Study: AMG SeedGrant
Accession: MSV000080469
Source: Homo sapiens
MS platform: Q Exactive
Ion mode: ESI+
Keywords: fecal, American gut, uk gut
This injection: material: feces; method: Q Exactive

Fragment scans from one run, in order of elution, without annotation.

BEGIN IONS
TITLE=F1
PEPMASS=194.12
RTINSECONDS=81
108.9277 1
113.9639 2
135.0441 8
141.9702 4
142.9780 5
147.9568 1
148.0762 2
148.1119 19
170.9140 10
170.9729 17
176.0701 2
188.9243 36
194.1174 100
END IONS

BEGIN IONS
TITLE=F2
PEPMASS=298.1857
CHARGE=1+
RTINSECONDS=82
87.0446 4
89.0601 6
103.0392 18
121.0860 8
131.0703 5
133.0858 16
147.0646 5
207.1224 24
235.1172 37
253.1278 100
298.1857 23
END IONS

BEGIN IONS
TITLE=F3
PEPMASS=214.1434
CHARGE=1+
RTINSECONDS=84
114.0551 100
128.0706 28
168.0649 8
168.1377 8
186.1059 7
196.0598 4
196.0968 4
214.1436 38
END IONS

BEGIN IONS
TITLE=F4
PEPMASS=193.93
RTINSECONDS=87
131.0488 5
135.0437 23
141.9699 13
142.9780 15
148.0753 3
148.1118 100
149.0595 2
170.9134 24
170.9727 54
176.0704 8
177.9628 2
188.9244 76
193.9297 74
END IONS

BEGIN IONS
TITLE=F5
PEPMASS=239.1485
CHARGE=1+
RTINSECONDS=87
89.0601 100
107.0705 3
133.0858 67
151.0963 6
177.1120 8
193.0692 3
195.1225 4
239.1490 20
END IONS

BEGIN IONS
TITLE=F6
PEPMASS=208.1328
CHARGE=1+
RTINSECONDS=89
87.0443 4
89.0604 2
108.0810 11
144.0435 3
146.0602 15
162.0546 100
184.9686 8
190.0496 10
202.9397 2
208.1329 89
END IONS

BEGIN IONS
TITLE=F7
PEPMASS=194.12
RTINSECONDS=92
113.9638 1
131.0491 1
135.0441 5
141.9704 3
142.9783 3
148.0749 1
148.1119 41
170.9140 6
170.9726 12
176.0694 1
188.9244 19
189.0422 1
194.1173 100
END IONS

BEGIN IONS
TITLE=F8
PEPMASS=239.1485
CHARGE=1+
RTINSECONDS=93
89.0601 100
107.0705 2
133.0858 62
151.0963 5
177.1119 7
195.1223 4
239.1486 19
END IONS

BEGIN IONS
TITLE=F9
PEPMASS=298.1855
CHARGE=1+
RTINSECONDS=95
87.0445 4
89.0601 7
103.0392 21
121.0862 6
131.0703 8
133.0859 12
147.0654 4
207.1223 27
235.1172 40
253.1276 100
280.1651 4
298.1850 28
END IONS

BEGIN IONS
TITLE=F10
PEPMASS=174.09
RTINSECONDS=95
128.0707 1
156.0111 17
174.0911 100
END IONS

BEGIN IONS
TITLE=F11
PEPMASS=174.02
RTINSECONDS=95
128.0706 5
156.0111 100
156.1017 2
174.0218 73
END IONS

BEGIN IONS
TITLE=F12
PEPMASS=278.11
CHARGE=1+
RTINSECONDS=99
128.0250 1
202.1057 1
260.0535 1
260.0939 2
260.1178 10
278.1068 100
END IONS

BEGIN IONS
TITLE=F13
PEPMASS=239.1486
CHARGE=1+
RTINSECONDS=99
89.0601 100
133.0858 59
151.0965 5
177.1118 8
195.1226 4
239.1486 19
END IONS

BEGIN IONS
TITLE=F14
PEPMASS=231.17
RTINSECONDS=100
86.0969 100
118.0863 3
129.0662 2
130.0500 7
132.1020 3
147.0766 2
185.1647 6
231.1693 17
END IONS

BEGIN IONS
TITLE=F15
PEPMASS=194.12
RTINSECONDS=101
82.9336 1
135.0439 15
141.9703 9
142.9783 7
148.0753 2
148.1115 5
155.9602 1
168.0758 1
170.9134 10
170.9729 28
188.9244 33
189.0437 2
194.1174 100
END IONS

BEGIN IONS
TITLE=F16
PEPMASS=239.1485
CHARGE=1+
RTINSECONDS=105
89.0601 100
133.0858 62
151.0964 5
177.1119 7
195.1223 3
239.1485 17
END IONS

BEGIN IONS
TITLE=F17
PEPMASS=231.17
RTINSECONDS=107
86.0969 100
113.0602 2
118.0867 5
129.0663 7
130.0501 8
132.1017 14
147.0768 7
185.1649 12
231.1698 29
END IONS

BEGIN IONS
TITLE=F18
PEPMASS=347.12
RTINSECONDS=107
167.0813 100
247.1430 2
258.1120 21
273.1231 11
275.1386 8
287.0589 3
301.1185 9
329.1139 8
347.1242 52
END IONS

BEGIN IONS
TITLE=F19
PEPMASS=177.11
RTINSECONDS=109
88.9692 17
89.0601 39
107.9508 6
114.9723 12
125.9612 14
128.9507 100
135.9455 34
146.9612 66
149.0125 4
149.0229 20
153.9555 33
153.9982 5
158.9610 20
177.1134 4
END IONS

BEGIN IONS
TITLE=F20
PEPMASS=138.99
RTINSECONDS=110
79.9493 6
91.0232 12
100.0282 5
104.0309 24
113.0361 45
113.9638 5
115.9702 45
116.9720 6
117.0383 13
119.0017 9
121.0286 8
126.0438 100
135.0491 7
137.0119 6
END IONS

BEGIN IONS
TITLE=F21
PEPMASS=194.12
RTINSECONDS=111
82.9337 2
113.9638 3
130.9127 3
135.0439 15
141.9701 10
142.9779 11
170.9140 14
170.9729 39
179.8022 2
180.8903 3
188.9245 45
194.1172 100
END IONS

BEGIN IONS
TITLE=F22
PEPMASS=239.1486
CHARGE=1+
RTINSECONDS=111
89.0601 100
107.0706 2
133.0858 58
151.0962 6
177.1119 7
195.1220 4
239.1485 16
END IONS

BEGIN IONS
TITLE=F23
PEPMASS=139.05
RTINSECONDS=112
79.9493 9
91.0232 15
93.0702 6
100.0284 6
104.0310 26
113.0361 40
115.9702 59
116.9720 10
117.0385 9
119.0019 11
121.0284 6
126.0438 100
135.0490 9
139.0513 70
END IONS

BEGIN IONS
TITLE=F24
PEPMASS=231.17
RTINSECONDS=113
86.0969 100
118.0865 5
130.0499 4
132.1019 21
185.1647 16
231.1698 37
END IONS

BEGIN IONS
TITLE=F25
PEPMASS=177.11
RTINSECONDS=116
88.9689 21
89.0601 37
90.9486 3
107.9507 9
114.9721 4
115.0757 3
125.9615 14
128.9508 100
135.9453 41
146.9611 62
149.0232 19
153.9554 19
158.9610 20
177.1133 4
END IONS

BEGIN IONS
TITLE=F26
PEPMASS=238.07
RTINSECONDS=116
84.0448 6
114.0551 19
142.0498 100
164.0705 14
170.0448 8
192.0655 17
192.1013 3
220.0967 2
238.0703 18
END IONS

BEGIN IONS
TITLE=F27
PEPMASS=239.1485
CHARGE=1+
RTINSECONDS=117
89.0601 100
133.0858 64
151.0964 5
177.1119 7
195.1226 4
239.1486 19
END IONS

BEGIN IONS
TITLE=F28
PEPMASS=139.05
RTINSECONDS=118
79.9492 7
91.0231 12
93.0702 6
104.0308 30
113.0361 40
113.9636 7
115.9702 48
116.9717 7
117.0384 11
119.0017 12
121.0284 6
126.0437 100
137.0120 5
139.0513 73
END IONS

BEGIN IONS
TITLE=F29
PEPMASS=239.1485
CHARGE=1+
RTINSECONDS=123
89.0601 100
133.0858 64
151.0963 6
177.1119 8
195.1227 4
239.1484 18
END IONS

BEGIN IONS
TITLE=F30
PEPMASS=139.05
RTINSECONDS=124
91.0232 12
100.0282 5
100.9915 4
104.0309 24
113.0361 35
115.9702 26
116.9718 3
117.0385 15
119.0018 13
121.0284 3
126.0438 100
135.0491 7
137.0120 6
139.0514 69
END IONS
